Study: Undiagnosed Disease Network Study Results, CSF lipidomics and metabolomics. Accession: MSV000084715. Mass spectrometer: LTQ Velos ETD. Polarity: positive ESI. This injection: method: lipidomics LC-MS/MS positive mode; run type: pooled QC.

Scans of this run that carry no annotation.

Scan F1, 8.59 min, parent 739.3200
Product m/z:
170.041,203.218,219.097,303.117,388.159,519.212,521.332,533.212,639.926,654.064,670.589,678.670,679.421,680.382,681.251,683.405,695.448,700.922,707.648,720.561,721.586,722.500
relative abundance:
0.041,0.031,0.294,0.145,0.035,0.035,1.000,0.034,0.040,0.051,0.031,0.031,0.088,0.061,0.056,0.069,0.045,0.059,0.037,0.089,0.208,0.041

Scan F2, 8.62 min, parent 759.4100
Product m/z:
133.086,245.096,283.264,284.267,401.210,701.360,759.415
relative abundance:
0.132,0.042,1.000,0.248,0.443,0.135,0.040

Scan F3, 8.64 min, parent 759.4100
Product m/z:
283.235,699.420,700.472,701.414,715.256,721.201,741.600,742.591
relative abundance:
0.127,0.067,0.105,1.000,0.034,0.031,0.301,0.165

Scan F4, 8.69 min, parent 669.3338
Product m/z:
181.027,189.032,245.095,283.111,313.121,339.173,369.185,383.200,501.146,557.209,613.272,669.335
relative abundance:
0.184,0.032,0.080,0.119,0.308,0.031,1.000,0.037,0.041,0.548,0.980,0.437

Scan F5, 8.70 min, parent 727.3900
Product m/z:
223.245,254.975,291.265,403.365,425.275,451.485,467.265,471.456,495.156,511.184,521.183,523.461,584.321,598.891,636.177,661.640,667.433,668.481,669.476,671.346,672.142,684.665,691.401,692.980,695.589,697.546,705.467,709.523
relative abundance:
0.085,0.056,0.105,0.117,0.066,0.047,0.043,0.052,0.050,0.049,0.040,0.058,0.048,0.097,0.057,0.116,0.123,0.089,1.000,0.157,0.068,0.042,0.114,0.069,0.047,0.160,0.051,0.179

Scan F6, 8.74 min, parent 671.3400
Product m/z:
181.027,182.030,189.032,245.095,246.098,283.111,284.114,313.121,314.125,315.127,369.184,370.188,371.190,502.149,557.209,558.213,559.215,613.272,614.275,615.278,671.341
relative abundance:
0.204,0.042,0.032,0.067,0.041,0.099,0.075,0.219,0.188,0.040,0.605,0.809,0.207,0.035,0.143,0.540,0.204,0.131,1.000,0.442,0.284

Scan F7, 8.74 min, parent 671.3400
Product m/z:
369.236,370.238,558.287,613.679,614.435,615.292,653.529
relative abundance:
0.035,0.049,0.044,0.191,1.000,0.367,0.033

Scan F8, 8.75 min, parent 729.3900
Product m/z:
613.536,614.356,669.510,670.502,671.482,711.516
relative abundance:
0.050,0.044,0.492,0.403,1.000,0.060

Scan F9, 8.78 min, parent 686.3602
Product m/z:
270.273,354.335,387.313,389.220,429.435,459.359,468.235,496.481,556.287,571.253,580.248,583.191,601.172,609.524,622.845,623.627,626.325,628.568,630.470,641.381,642.555,647.021,651.456,654.958,658.950,665.355,668.246,669.429
relative abundance:
0.042,0.041,0.052,0.056,0.067,0.159,0.051,0.077,0.059,0.046,0.060,0.083,0.064,0.091,0.041,0.073,0.108,0.044,0.044,0.068,0.066,0.046,0.192,0.048,0.119,0.051,0.296,1.000

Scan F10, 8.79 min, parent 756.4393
Product m/z:
538.339,606.429,613.434,657.059,669.371,670.771,671.574,691.118,693.479,696.503,697.443,698.473,699.468,700.408,707.710,710.768,712.400,713.552,721.466,724.866,726.265,730.706,737.669,738.666,739.662,747.495
relative abundance:
0.051,0.031,0.128,0.050,1.000,0.042,0.074,0.043,0.044,0.089,0.112,0.133,0.042,0.038,0.057,0.045,0.051,0.159,0.043,0.045,0.043,0.059,0.091,0.126,0.053,0.046

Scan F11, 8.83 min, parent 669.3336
Product m/z:
181.027,189.032,227.048,245.095,283.111,313.122,339.174,369.185,383.200,501.147,557.209,613.272,669.335
relative abundance:
0.191,0.034,0.032,0.080,0.125,0.307,0.030,1.000,0.034,0.042,0.560,0.930,0.423

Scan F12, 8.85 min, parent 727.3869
Product m/z:
284.291,310.879,373.190,403.247,449.308,467.298,538.015,551.838,563.225,577.685,580.750,609.583,611.403,629.248,639.790,645.353,651.665,654.451,667.235,668.436,669.408,681.873,683.439,692.622,695.434,708.454,709.414,710.375
relative abundance:
0.125,0.097,0.084,0.200,0.103,0.130,0.112,0.161,0.108,0.126,0.100,0.091,0.157,0.096,0.103,0.120,0.085,0.191,0.453,0.187,1.000,0.271,0.150,0.111,0.256,0.095,0.535,0.109

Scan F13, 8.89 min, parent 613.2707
Product m/z:
181.027,189.032,195.042,227.048,245.095,283.111,313.121,369.184,501.146,557.208,613.272
relative abundance:
0.084,0.040,0.033,0.054,0.082,0.126,1.000,0.313,0.086,0.851,0.411

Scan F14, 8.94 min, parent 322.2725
Product m/z:
123.103,168.179,182.142,192.194,195.066,208.264,209.174,223.218,225.232,235.146,237.126,249.179,262.245,263.156,264.202,276.267,277.289,277.990,279.279,280.209,281.300,286.283,287.217,290.292,304.279,305.291,305.934,322.275
relative abundance:
0.027,0.145,0.177,0.015,0.033,0.043,0.024,0.108,0.029,0.026,0.024,0.017,0.045,0.051,0.018,0.016,0.016,0.015,0.021,0.024,0.018,0.021,0.036,0.016,0.211,0.142,0.016,1.000

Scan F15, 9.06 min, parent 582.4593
Product m/z:
283.347,564.893,565.513
relative abundance:
0.285,0.110,1.000

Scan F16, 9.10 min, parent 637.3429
Product m/z:
165.032,241.064,297.127,353.190,393.089,525.161,525.228,581.216,581.289,637.346
relative abundance:
0.129,0.071,0.110,0.938,0.055,0.078,0.207,0.146,0.862,1.000

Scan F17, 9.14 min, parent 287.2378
Product m/z:
121.139,135.066,149.104,163.158,177.118,203.143,213.105,217.231,227.244,229.136,231.176,245.262,259.233,269.217
relative abundance:
0.039,1.000,0.057,0.035,0.032,0.033,0.050,0.037,0.070,0.072,0.066,0.039,0.095,0.616

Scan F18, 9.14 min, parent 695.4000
Product m/z:
353.189,581.280,637.344,695.396
relative abundance:
0.039,0.149,1.000,0.530

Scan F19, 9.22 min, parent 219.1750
Product m/z:
97.076,109.016,125.159,146.978,149.182,158.049,159.181,160.036,161.036,172.180,175.227,176.124,177.184,178.107,191.192,201.073,202.063
relative abundance:
0.068,0.261,0.073,0.035,0.136,0.068,0.877,0.114,0.264,0.061,0.113,0.044,0.792,0.101,0.330,1.000,0.201

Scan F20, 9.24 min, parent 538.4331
Product m/z:
283.307,520.812,521.439
relative abundance:
0.199,0.113,1.000

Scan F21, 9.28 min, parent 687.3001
Product m/z:
198.993,331.087,387.151,519.112,575.175,631.238,687.301
relative abundance:
0.183,0.223,0.641,0.139,0.754,1.000,0.230

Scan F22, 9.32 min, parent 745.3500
Product m/z:
441.362,503.387,599.483,613.622,615.528,655.622,657.624,659.795,660.454,668.704,669.582,676.602,684.516,685.420,686.473,687.389,688.283,700.996,701.663,702.539,706.317,707.081,709.547,710.516,713.582,726.472,727.608,728.632
relative abundance:
0.038,0.071,0.039,0.059,0.048,0.047,0.059,0.035,0.073,0.035,0.041,0.042,0.043,0.395,0.163,0.062,0.036,0.127,0.068,0.071,0.038,0.067,0.057,0.034,0.052,0.067,1.000,0.336

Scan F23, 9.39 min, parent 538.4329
Product m/z:
184.073,283.276,520.477,521.456
relative abundance:
0.690,0.149,0.781,1.000

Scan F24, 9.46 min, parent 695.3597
Product m/z:
184.074,185.078,457.195,637.308
relative abundance:
1.000,0.177,0.033,0.323

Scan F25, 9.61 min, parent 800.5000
Product m/z:
414.176,462.046,573.029,611.467,612.356,613.367,634.969,650.303,663.583,681.531,702.257,713.548,714.866,715.489,718.363,723.679,726.363,736.315,737.228,740.474,742.231,756.521,764.413,765.560,768.796,781.258,782.442,783.450
relative abundance:
0.122,0.090,0.121,0.094,0.091,0.111,0.086,0.161,0.155,0.302,0.095,1.000,0.284,0.366,0.104,0.406,0.241,0.247,0.121,0.243,0.247,0.126,0.273,0.203,0.162,0.223,0.104,0.338

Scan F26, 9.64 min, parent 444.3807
Product m/z:
123.963,125.056,129.106,197.187,224.179,239.186,242.184,254.229,271.119,294.255,297.175,309.233,312.356,317.026,321.355,359.176,360.111,360.853,367.286,373.265,381.301,384.027,387.006,396.252,409.211,414.421,426.483,427.355
relative abundance:
0.093,0.069,0.127,0.199,0.088,0.119,0.157,0.069,0.090,0.105,0.071,0.140,0.082,0.071,0.156,0.181,0.095,0.066,0.104,0.124,0.079,0.115,0.146,0.136,0.253,0.101,0.505,1.000

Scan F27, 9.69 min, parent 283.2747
Product m/z:
211.213,240.285,240.922,248.241,265.198,266.293
relative abundance:
0.057,1.000,0.044,0.051,0.084,0.344

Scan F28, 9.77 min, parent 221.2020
Product m/z:
81.087,113.118,123.157,125.062,133.124,147.161,149.194,161.191,163.199,165.143,175.214,177.229,193.124,203.156,204.156
relative abundance:
0.046,0.062,0.049,0.081,0.035,0.031,0.045,0.145,0.162,0.207,0.224,0.066,0.111,1.000,0.073

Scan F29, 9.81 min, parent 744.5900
Product m/z:
313.376,503.472,684.427,685.439,686.704,687.368,727.567,728.599
relative abundance:
0.035,0.040,0.035,0.075,0.050,0.913,1.000,0.501

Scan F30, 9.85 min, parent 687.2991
Product m/z:
198.993,331.087,387.151,519.113,575.175,631.238,687.301
relative abundance:
0.182,0.216,0.636,0.129,0.759,1.000,0.240

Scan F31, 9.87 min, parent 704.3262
Product m/z:
569.062,687.323,695.348,696.081
relative abundance:
0.036,1.000,0.552,0.116

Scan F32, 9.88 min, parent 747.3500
Product m/z:
687.310,688.396,689.349,729.506,730.667,739.084
relative abundance:
0.271,0.577,1.000,0.094,0.032,0.106

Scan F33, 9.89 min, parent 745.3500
Product m/z:
133.087,184.075,187.878,237.240,281.045,393.989,498.607,631.237,633.270,674.317,687.301,707.831,745.352
relative abundance:
0.068,0.286,0.059,0.055,0.072,0.061,0.070,0.600,0.058,0.064,1.000,0.077,0.369

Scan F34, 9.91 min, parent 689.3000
Product m/z:
198.993,200.990,239.048,331.087,332.091,333.085,387.151,388.154,389.148,520.116,521.110,575.176,576.179,577.173,631.237,632.242,633.236,689.300
relative abundance:
0.135,0.233,0.035,0.087,0.080,0.255,0.165,0.220,0.663,0.057,0.158,0.084,0.297,0.870,0.044,0.351,1.000,0.205

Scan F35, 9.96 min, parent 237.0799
Product m/z:
104.120,105.061,109.144,137.116,151.111,152.189,157.083,163.208,175.120,191.209,194.151,195.131,201.210,209.193,219.185,220.188
relative abundance:
0.198,0.042,0.040,0.044,0.041,0.061,0.030,0.091,0.048,0.100,0.092,0.187,0.086,0.069,1.000,0.083

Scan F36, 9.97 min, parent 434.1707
Product m/z:
237.068,385.082,416.983
relative abundance:
0.241,1.000,0.382

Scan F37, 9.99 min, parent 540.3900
Product m/z:
104.107,105.110,184.074,185.078,186.078,522.385,540.395
relative abundance:
0.400,0.107,1.000,0.342,0.244,0.131,0.576

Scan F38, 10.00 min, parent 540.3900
Product m/z:
184.041,185.044,186.055,520.445,521.497,522.451,523.400
relative abundance:
0.175,0.051,0.048,0.042,0.069,1.000,0.161

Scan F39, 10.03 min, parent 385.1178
Product m/z:
149.046,163.061,181.072,237.080,281.052,297.047,299.063,385.119
relative abundance:
0.114,1.000,0.224,0.050,0.227,0.040,0.170,0.035

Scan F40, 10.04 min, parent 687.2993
Product m/z:
198.993,213.009,331.087,387.151,519.112,575.175,631.238,687.300
relative abundance:
0.196,0.035,0.213,0.620,0.124,0.790,1.000,0.238

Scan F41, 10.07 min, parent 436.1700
Product m/z:
237.180,238.136,239.157,387.123,418.455,419.129
relative abundance:
0.074,0.038,0.170,1.000,0.205,0.412

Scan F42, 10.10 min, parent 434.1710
Product m/z:
237.097,385.104,417.017
relative abundance:
0.240,1.000,0.401

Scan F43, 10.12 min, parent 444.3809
Product m/z:
123.103,199.152,257.204,285.214,296.317,310.322,312.271,314.140,324.230,341.018,356.267,359.194,367.360,371.159,384.229,385.283,386.205,393.248,402.249,409.339,412.306,426.257,427.246
relative abundance:
0.032,0.042,0.062,0.065,0.033,0.041,0.054,0.037,0.081,0.088,0.031,0.109,0.033,0.053,0.135,0.099,0.094,0.032,0.038,0.114,0.039,0.410,1.000

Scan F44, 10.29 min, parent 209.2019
Product m/z:
111.112,135.135,139.181,149.062,151.144,152.170,173.205,177.091,182.216,191.136
relative abundance:
0.035,0.125,0.195,0.276,0.138,0.258,0.170,0.046,0.407,1.000

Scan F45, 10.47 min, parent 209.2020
Product m/z:
113.063,135.118,139.148,149.066,151.141,152.115,153.118,163.111,165.103,167.195,173.021,191.099,192.163
relative abundance:
0.052,0.069,0.173,0.314,0.086,0.320,0.099,0.125,0.046,0.281,0.036,1.000,0.192

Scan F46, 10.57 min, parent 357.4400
Product m/z:
356.294,356.352,356.435,357.149,357.304,357.352,357.441
relative abundance:
0.024,0.006,0.116,0.055,0.010,0.006,1.000

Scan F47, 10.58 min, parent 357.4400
Product m/z:
113.138,123.119,169.133,181.021,183.202,191.245,197.168,199.032,209.116,211.144,225.181,243.138,247.286,251.228,253.138,265.214,269.153,283.137,286.295,295.269,296.973,299.162,311.238,313.352,321.283,338.652,339.339,340.288
relative abundance:
0.115,0.098,0.171,0.128,0.087,0.136,0.148,0.115,0.317,0.108,0.203,0.101,0.121,0.106,0.112,0.131,0.302,0.264,0.089,0.107,0.316,0.138,0.136,0.122,0.131,0.152,1.000,0.177

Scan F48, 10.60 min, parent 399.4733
Product m/z:
123.125,181.162,195.172,199.116,209.151,225.212,251.289,253.244,255.201,267.232,269.152,295.250,299.195,300.310,301.326,311.270,325.226,337.087,339.253,341.315,343.391,353.372,363.387,367.295,376.383,381.309,382.317
relative abundance:
0.038,0.040,0.036,0.145,0.044,0.040,0.031,0.032,0.095,0.074,0.046,0.032,1.000,0.032,0.039,0.099,0.032,0.043,0.100,0.084,0.077,0.087,0.055,0.038,0.205,0.398,0.062

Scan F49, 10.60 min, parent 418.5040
Product m/z:
357.441,375.450,376.457,377.461
relative abundance:
0.104,0.033,1.000,0.261

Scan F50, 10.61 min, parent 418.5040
Product m/z:
359.429,376.375,377.422,383.115,400.351,401.264
relative abundance:
1.000,0.572,0.126,0.042,0.050,0.116

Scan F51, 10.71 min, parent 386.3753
Product m/z:
108.015,110.031,123.036,129.153,162.894,181.178,183.192,250.121,255.041,281.191,297.177,309.354,312.175,323.264,325.248,326.196,327.235,328.246,329.122,331.211,342.992,345.398,350.265,351.319,359.339,368.312,369.202,370.768
relative abundance:
0.086,0.068,0.064,0.056,0.105,0.115,0.079,0.068,0.148,0.094,0.050,0.053,0.085,0.081,0.052,0.127,0.172,0.086,0.088,0.180,0.050,0.058,0.130,0.131,0.054,0.572,1.000,0.071
